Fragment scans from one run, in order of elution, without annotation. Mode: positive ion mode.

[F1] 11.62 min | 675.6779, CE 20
Mz: [57.034,59.050,87.045,99.081,101.096,115.076,115.087,117.091,118.095,175.133,233.175,291.215,379.331,397.343]
relInt: [133,999,110,80,111,140,146,642,97,300,246,84,229,163]

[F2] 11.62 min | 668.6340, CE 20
Mz: [59.050,87.045,115.075,117.091,133.085,175.133,199.133,215.128,283.264,311.293,383.318,395.311,563.503,668.628]
relInt: [999,190,177,495,177,328,455,195,169,182,323,506,339,410]

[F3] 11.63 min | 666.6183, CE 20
Mz: [57.034,59.050,87.045,115.075,117.091,133.086,175.133,233.174,497.272,498.274,553.337,554.337,609.388,610.398]
relInt: [90,999,75,99,519,94,289,160,107,102,200,371,86,311]

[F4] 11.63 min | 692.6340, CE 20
Mz: [57.034,59.050,71.066,71.071,71.073,71.074,73.029,87.045,89.060,117.091,133.086,175.134,233.174,362.863]
relInt: [96,480,256,999,254,159,287,216,105,228,186,218,165,95]

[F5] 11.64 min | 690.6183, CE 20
Mz: [57.034,59.050,87.045,115.076,117.091,129.103,133.086,171.138,175.133,233.175,393.348,394.351,411.358,412.362]
relInt: [192,999,179,198,668,445,178,140,328,152,480,676,215,277]

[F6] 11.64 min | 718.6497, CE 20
Mz: [57.034,59.050,87.044,99.081,101.096,108.086,115.076,117.091,157.122,166.128,175.133,184.073,233.175,577.520]
relInt: [202,999,130,118,136,110,211,558,95,86,347,76,238,78]

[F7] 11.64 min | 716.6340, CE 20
Mz: [57.034,59.050,73.029,87.045,89.060,101.060,101.096,115.076,117.091,133.086,175.133,177.112,233.174,575.511]
relInt: [91,642,101,88,108,999,105,125,409,144,237,97,183,76]

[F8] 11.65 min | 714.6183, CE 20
Mz: [59.050,101.060,101.096,115.076,117.091,175.132,233.175,410.333,431.312,432.318,441.322,458.330,604.537,626.517]
relInt: [999,178,175,298,388,160,294,292,301,635,264,200,305,429]

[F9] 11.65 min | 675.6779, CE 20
Mz: [57.034,59.050,87.045,101.097,115.076,115.087,117.091,118.094,175.133,176.136,233.174,291.216,379.330,397.342]
relInt: [178,999,116,111,183,206,742,84,403,79,243,94,261,168]

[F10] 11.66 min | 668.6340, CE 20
Mz: [57.034,59.050,87.044,101.097,115.076,117.091,175.133,199.132,215.127,313.273,383.316,395.313,563.503,668.626]
relInt: [172,999,293,188,168,396,370,514,225,173,521,482,450,467]

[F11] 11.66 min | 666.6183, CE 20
Mz: [57.034,59.050,87.045,89.060,101.097,115.076,117.091,175.132,233.175,497.271,498.275,553.333,554.338,610.402]
relInt: [85,999,83,79,100,153,722,372,152,161,148,221,449,388]

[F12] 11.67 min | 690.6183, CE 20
Mz: [57.034,59.050,71.066,71.071,87.045,115.076,117.091,129.102,175.133,233.174,393.349,394.350,411.359,412.362]
relInt: [216,999,268,799,182,324,603,600,296,251,545,652,287,379]

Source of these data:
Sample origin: Homo sapiens
Instrument: Thermo Q Exactive Plus Orbitrap
Material: adipose tissue
Clinical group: lean
Run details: depot location: Subcutaneous
Data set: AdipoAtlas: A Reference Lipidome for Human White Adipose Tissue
